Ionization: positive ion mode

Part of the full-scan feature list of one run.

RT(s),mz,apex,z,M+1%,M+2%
167,159.965,1.3e1,-,-,-
168,184.977,5.2e0,-,-,-
168,141.963,3.5e1,-,-,-
168,143.966,8.1e0,-,-,-
169,110.020,1.1e1,-,-,-
170,158.001,1.2e1,-,-,-
170,131.984,5.1e0,-,-,-
170,100.507,8.1e0,-,-,-
170,548.228,3.0e0,-,-,-
171,262.981,4.1e0,-,-,-
171,254.084,2.1e1,-,-,-
171,202.951,1.2e1,-,-,-
171,258.874,6.1e0,-,-,-
172,115.968,1.0e1,-,-,-
172,111.984,9.1e0,-,-,-
173,112.016,9.0e0,-,-,-
174,401.192,7.1e0,-,-,-
174,157.089,7.1e0,-,-,-
174,231.173,4.2e1,-,-,-
174,186.958,3.5e1,-,-,-
174,195.921,3.0e0,-,-,-
175,143.043,5.1e0,-,-,-
175,143.961,7.1e0,-,-,-
176,135.104,3.2e1,-,-,-
176,158.005,2.1e1,-,-,-
176,102.037,4.1e0,-,-,-
177,417.247,6.1e0,-,-,-
177,185.165,5.1e0,-,-,-
177,436.077,3.0e0,-,-,-
178,115.966,1.1e1,-,-,-
178,172.002,1.0e1,-,-,-
179,102.090,4.1e0,-,-,-
180,102.011,9.1e0,-,-,-
180,110.022,8.2e0,-,-,-
181,139.963,4.1e0,-,-,-
181,199.999,4.1e0,-,-,-
181,262.869,3.0e0,-,-,-
182,111.517,3.5e0,-,-,-
182,151.106,3.0e0,-,-,-
182,433.156,3.3e0,-,-,-
183,147.965,3.0e0,-,-,-
184,171.989,1.5e1,-,-,-
184,111.019,2.6e1,-,-,-
184,414.201,4.1e0,-,-,-
184,102.124,3.0e0,-,-,-
185,236.943,6.1e0,-,-,-
185,171.999,9.1e0,-,-,-
186,158.004,1.8e1,-,-,-
186,116.065,7.1e0,-,-,-
186,483.204,6.1e0,-,-,-
186,286.154,4.1e0,-,-,-
187,302.201,1.1e1,-,-,-
187,509.221,5.1e0,-,-,-
187,405.526,3.0e0,-,-,-
187,100.512,6.1e0,-,-,-
187,143.041,5.1e0,-,-,-
189,141.961,4.1e1,-,-,-
191,102.015,8.1e0,-,-,-
191,223.110,1.7e1,-,-,-
192,192.064,3.0e1,-,-,-
192,117.938,7.1e0,-,-,-
192,184.983,7.1e0,-,-,-
193,115.966,1.1e1,-,-,-
193,427.064,9.4e0,-,-,-
193,258.886,4.1e0,-,-,-
193,128.955,4.2e1,-,-,-
194,743.194,2.0e1,-,-,-
194,222.030,3.0e0,-,-,-
194,267.139,3.4e1,-,-,-
194,139.988,7.3e0,-,-,-
194,130.005,5.1e0,-,-,-
195,313.078,3.0e0,-,-,-
195,186.959,2.9e1,-,-,-
196,424.116,6.1e0,-,-,-
196,202.949,5.1e0,-,-,-
197,117.935,1.0e1,-,-,-
197,169.978,9.8e0,-,-,-
198,100.508,1.0e1,-,-,-
198,130.013,7.1e0,-,-,-
198,143.956,1.1e1,-,-,-
198,139.026,7.1e0,-,-,-
198,280.151,3.0e0,-,-,-
199,112.517,4.1e0,-,-,-
199,460.255,4.1e0,-,-,-
200,114.974,1.2e1,-,-,-
200,145.928,1.1e1,-,-,-
200,139.965,3.0e0,-,-,-
200,158.001,1.6e1,-,-,-
200,111.977,9.8e0,-,-,-
201,259.110,6.7e0,-,-,-
201,568.294,6.1e0,-,-,-
201,371.212,5.1e0,-,-,-
201,112.019,1.1e1,-,-,-
201,605.177,5.1e0,-,-,-
202,117.930,9.1e0,-,-,-
202,526.234,5.1e0,-,-,-
203,743.207,1.4e1,-,-,-
203,111.987,9.1e0,-,-,-
203,100.009,3.0e0,-,-,-
203,131.971,6.1e0,-,-,-
203,111.520,4.4e0,-,-,-
203,432.243,3.0e0,-,-,-
204,568.108,9.1e0,-,-,-
204,159.972,7.1e0,-,-,-
204,417.053,3.0e0,-,-,-
204,154.973,1.0e1,-,-,-
205,139.988,5.4e0,-,-,-
205,541.154,4.1e0,-,-,-
205,432.243,3.0e0,-,-,-
206,112.012,1.2e1,-,-,-
207,186.957,3.7e1,-,-,-
207,581.139,1.1e1,-,-,-
207,110.518,3.0e0,-,-,-
208,149.064,4.1e0,-,-,-
208,140.998,3.0e0,-,-,-
208,110.023,8.1e0,-,-,-
209,114.974,1.4e1,-,-,-
210,141.960,4.1e1,-,-,-
210,111.019,3.2e1,-,-,-
210,473.271,9.1e0,-,-,-
210,176.976,3.0e0,-,-,-
210,625.170,3.0e0,-,-,-
210,100.513,7.1e0,-,-,-
210,177.056,3.0e0,-,-,-
211,115.965,1.3e1,-,-,-
212,186.960,3.1e1,-,-,-
212,378.069,1.0e1,-,-,-
213,112.966,6.1e0,-,-,-
213,127.079,1.4e1,-,-,-
213,130.156,7.1e0,-,-,-
214,111.985,1.4e1,-,-,-
214,114.970,1.1e1,-,-,-
214,158.007,1.7e1,-,-,-
215,143.040,5.1e0,-,-,-
215,156.965,6.1e0,-,-,-
216,1183.274,1.4e1,-,-,-
217,681.072,3.2e1,-,-,-
218,130.157,1.5e1,-,-,-
218,110.017,1.0e1,-,-,-
219,115.963,1.0e1,-,-,-
220,467.117,4.1e1,-,-,-
220,727.206,3.8e1,-,-,-
220,186.958,3.1e1,-,-,-
220,145.928,1.5e1,-,-,-
221,280.080,2.1e1,-,-,-
221,143.962,1.1e1,-,-,-
222,147.048,3.9e1,-,-,-
222,263.140,1.9e1,-,-,-
222,130.005,1.0e1,-,-,-
223,110.021,9.1e0,-,-,-
224,111.986,1.0e1,-,-,-
225,667.834,1.0e1,-,-,-
225,263.145,9.3e0,-,-,-
225,100.510,8.1e0,-,-,-
226,406.160,2.1e1,-,-,-
226,182.967,1.3e1,-,-,-
227,634.566,2.1e1,-,-,-
227,725.021,1.0e1,-,-,-
228,1796.333,3.4e1,1,73,-
228,619.112,2.0e1,-,-,-
228,757.217,4.1e0,-,-,-
228,599.117,1.8e1,-,-,-
229,186.953,2.4e1,-,-,-
230,338.553,3.8e1,-,-,-
230,158.004,1.6e1,-,-,-
230,544.032,7.1e0,-,-,-
230,636.079,1.6e1,-,-,-
231,474.278,6.1e0,-,-,-
231,473.245,1.5e1,-,-,-
231,112.016,8.1e0,-,-,-
232,1214.222,2.9e1,-,-,-
232,111.982,1.1e1,-,-,-
232,100.508,6.1e0,-,-,-
232,600.109,4.1e1,-,-,-
232,158.009,1.5e1,-,-,-
232,169.979,1.3e1,-,-,-
232,154.973,1.0e1,-,-,-
233,1199.220,3.3e1,-,-,-
234,724.076,2.4e1,-,-,-
234,1228.217,2.6e1,-,-,-
235,667.081,4.3e1,-,-,-
235,634.118,2.3e1,-,-,-
237,788.252,8.1e0,-,-,-
237,215.117,8.1e0,-,-,-
237,682.148,7.1e0,-,-,-
238,758.225,2.1e1,-,-,-
238,114.973,1.0e1,-,-,-
238,130.968,4.3e1,-,-,-
238,115.965,1.5e1,-,-,-
238,110.018,1.2e1,-,-,-
240,186.956,3.1e1,-,-,-
240,111.020,3.1e1,-,-,-
240,355.068,2.2e1,-,-,-
240,100.507,1.0e1,-,-,-
240,128.953,4.1e1,-,-,-
240,141.959,3.6e1,-,-,-
242,155.075,1.0e1,-,-,-
242,112.014,1.4e1,-,-,-
243,272.113,2.9e1,-,-,-
243,603.104,3.0e1,-,-,-
243,549.145,2.9e1,-,-,-
243,594.111,1.8e1,-,-,-
244,588.138,2.1e1,-,-,-
244,1167.242,1.4e1,-,-,-
244,565.715,3.6e1,-,-,-
244,589.105,1.2e1,-,-,-
245,102.016,7.1e0,-,-,-
245,728.207,3.3e1,-,-,-
245,1297.186,2.1e1,-,-,-
245,481.982,1.7e1,-,-,-
246,733.049,2.1e1,-,-,-
246,112.018,9.0e0,-,-,-
247,236.929,3.0e0,-,-,-
248,159.965,1.6e1,-,-,-
248,115.970,1.1e1,-,-,-
248,111.979,1.0e1,-,-,-
248,100.508,6.1e0,-,-,-
249,158.002,1.8e1,-,-,-
249,186.961,2.8e1,-,-,-
249,310.040,2.4e1,-,-,-
249,141.057,2.0e1,-,-,-
249,957.120,1.4e1,-,-,-
250,1184.234,3.3e1,-,-,-
250,591.605,2.3e1,-,-,-
250,1746.322,2.3e1,-,-,-
250,445.111,2.3e1,-,-,-
250,1131.337,1.8e1,-,-,-
250,900.137,1.4e1,2,129,-
250,592.271,9.1e0,-,-,-
250,374.184,5.1e0,-,-,-
250,592.606,3.3e1,-,-,-
251,114.971,1.4e1,-,-,-
251,179.069,6.1e0,-,-,-
252,145.933,9.1e0,-,-,-
252,569.798,1.0e1,-,-,-
252,112.959,9.1e0,-,-,-
253,131.964,3.0e0,-,-,-
253,182.991,5.1e0,-,-,-
255,111.984,1.9e1,-,-,-
256,158.003,2.1e1,-,-,-
256,168.066,1.1e1,-,-,-
257,1245.230,3.3e1,-,-,-
257,558.254,1.5e1,-,-,-
257,614.157,7.1e0,-,-,-
257,102.011,4.1e0,-,-,-
257,1247.244,1.2e1,-,-,-
257,151.034,6.1e0,-,-,-
258,986.140,7.1e0,-,-,-
258,622.144,6.1e0,-,-,-
259,112.019,1.2e1,-,-,-
259,159.963,1.1e1,-,-,-
260,593.144,3.4e1,-,-,-
260,279.170,3.2e1,-,-,-
260,100.508,9.1e0,-,-,-
260,535.143,2.1e1,-,-,-
260,110.019,1.2e1,-,-,-
261,582.158,7.1e0,-,-,-
261,610.155,5.1e0,-,-,-
262,737.145,2.4e1,-,-,-
262,112.016,1.4e1,-,-,-
262,115.964,1.3e1,-,-,-
262,154.991,1.2e1,-,-,-
263,406.055,3.4e1,-,-,-
263,197.081,2.8e1,-,-,-
263,105.032,2.5e1,-,-,-
263,755.182,4.1e1,-,-,-
263,1567.314,2.1e1,-,-,-
263,395.098,1.7e1,-,-,-
263,398.079,1.1e1,-,-,-
263,112.960,1.0e1,-,-,-
264,779.162,3.2e1,-,-,-
264,664.084,3.1e1,-,-,-
264,785.185,2.2e1,-,-,-
265,1573.400,2.8e1,-,-,-
265,541.222,5.1e0,-,-,-
265,373.244,3.5e1,-,-,-
265,842.130,3.0e1,-,-,-
265,421.063,2.7e1,-,-,-
265,843.117,1.3e1,-,-,-
266,628.648,3.5e1,-,-,-
266,649.131,1.1e1,-,-,-
267,577.146,3.6e1,-,-,-
267,886.142,7.1e0,-,-,-
268,130.014,6.4e0,-,-,-
268,566.158,1.4e1,-,-,-
269,184.967,4.3e0,-,-,-
269,186.957,3.5e1,-,-,-
270,772.205,1.8e1,-,-,-
270,737.064,2.2e1,-,-,-
270,100.511,1.2e1,-,-,-
271,117.937,1.0e1,-,-,-
271,110.018,1.5e1,-,-,-
271,102.011,8.1e0,-,-,-
272,626.175,3.5e1,-,-,-
272,716.128,3.4e1,-,-,-
272,655.141,1.8e1,-,-,-
274,111.018,4.3e1,-,-,-
274,158.002,2.5e1,-,-,-
274,480.229,2.4e1,-,-,-
276,102.020,8.1e0,-,-,-
276,771.691,5.1e0,-,-,-
277,378.099,1.4e1,-,-,-
277,145.925,1.0e1,-,-,-
277,100.508,9.0e0,-,-,-
277,208.941,7.1e0,-,-,-
277,158.006,1.8e1,-,-,-
277,481.214,1.6e1,-,-,-
278,370.242,2.2e1,-,-,-
278,715.135,6.1e0,-,-,-
278,143.034,4.1e0,-,-,-
279,342.137,3.0e1,-,-,-
279,112.966,9.4e0,-,-,-
279,594.154,3.9e1,-,-,-
279,578.163,2.3e1,-,-,-
280,137.063,3.7e1,-,-,-
280,552.254,1.5e1,-,-,-
280,110.016,1.4e1,-,-,-
280,117.932,4.1e0,-,-,-
281,141.963,3.4e1,-,-,-
281,351.986,1.7e1,-,-,-
281,277.032,8.1e0,-,-,-
282,344.252,1.7e1,-,-,-
282,130.009,7.1e0,-,-,-
282,732.327,3.0e0,-,-,-
282,111.982,1.6e1,-,-,-
283,154.992,8.1e0,-,-,-
283,756.339,5.1e0,-,-,-
284,115.963,1.2e1,-,-,-
284,111.519,7.1e0,-,-,-
284,736.401,1.2e1,-,-,-
284,139.993,7.1e0,-,-,-
285,169.976,1.4e1,-,-,-
285,102.018,6.7e0,-,-,-
285,387.150,5.1e0,-,-,-
285,110.016,1.6e1,-,-,-
285,437.979,1.4e1,-,-,-
286,186.956,3.4e1,-,-,-
286,322.060,3.0e1,-,-,-
286,171.989,8.1e0,-,-,-
287,596.174,2.6e1,-,-,-
287,149.955,8.1e0,-,-,-
287,373.130,6.1e0,-,-,-
287,102.014,8.1e0,-,-,-
287,303.890,7.1e0,-,-,-
288,111.518,5.1e0,-,-,-
288,154.998,8.1e0,-,-,-
289,207.065,3.4e1,-,-,-
289,156.969,8.1e0,-,-,-
290,804.655,3.1e1,-,-,-
290,115.969,1.1e1,-,-,-
291,1104.180,1.6e1,-,-,-
291,195.066,3.0e1,-,-,-
291,1624.343,1.9e1,1,147,79
292,1565.331,3.9e1,-,-,-
292,797.662,3.3e1,2,106,-
292,112.962,7.1e0,-,-,-
292,1541.409,4.2e1,1,73,-
292,828.136,2.2e1,-,-,-
292,624.284,1.5e1,-,-,-
292,783.637,1.1e1,-,-,-
292,1018.147,8.1e0,-,-,-
293,413.062,4.1e1,-,-,-
293,648.081,3.4e1,-,-,-
293,414.069,2.1e1,-,-,-
293,870.127,1.3e1,-,-,-
294,625.180,2.4e1,-,-,-
294,111.980,1.3e1,-,-,-
295,115.961,1.4e1,-,-,-
295,112.014,1.4e1,-,-,-
296,111.517,4.8e0,-,-,-
296,596.157,2.5e1,-,-,-
296,114.073,5.1e0,-,-,-
297,111.987,1.4e1,-,-,-
298,355.120,4.1e1,-,-,-
298,112.956,1.1e1,-,-,-
298,117.933,7.3e0,-,-,-
298,140.958,4.5e0,-,-,-
298,495.128,2.0e1,-,-,-
299,258.891,1.0e1,-,-,-
299,112.018,2.1e1,-,-,-
300,741.195,3.2e1,-,-,-
300,156.976,1.2e1,-,-,-
300,158.002,2.2e1,-,-,-
300,401.259,3.0e0,-,-,-
301,438.098,3.7e1,-,-,-
301,184.987,9.1e0,-,-,-
301,701.180,1.6e1,-,-,-
301,117.938,8.6e0,-,-,-
301,241.891,5.1e0,-,-,-
302,649.249,2.6e1,-,-,-
302,111.981,2.0e1,-,-,-
302,114.975,1.1e1,-,-,-
302,643.195,7.9e0,-,-,-
302,804.190,5.1e0,-,-,-
303,128.955,4.2e1,-,-,-
303,186.957,3.8e1,-,-,-
304,100.509,1.7e1,-,-,-
304,236.939,1.0e1,-,-,-
305,142.970,7.1e0,-,-,-
306,127.036,1.3e1,-,-,-
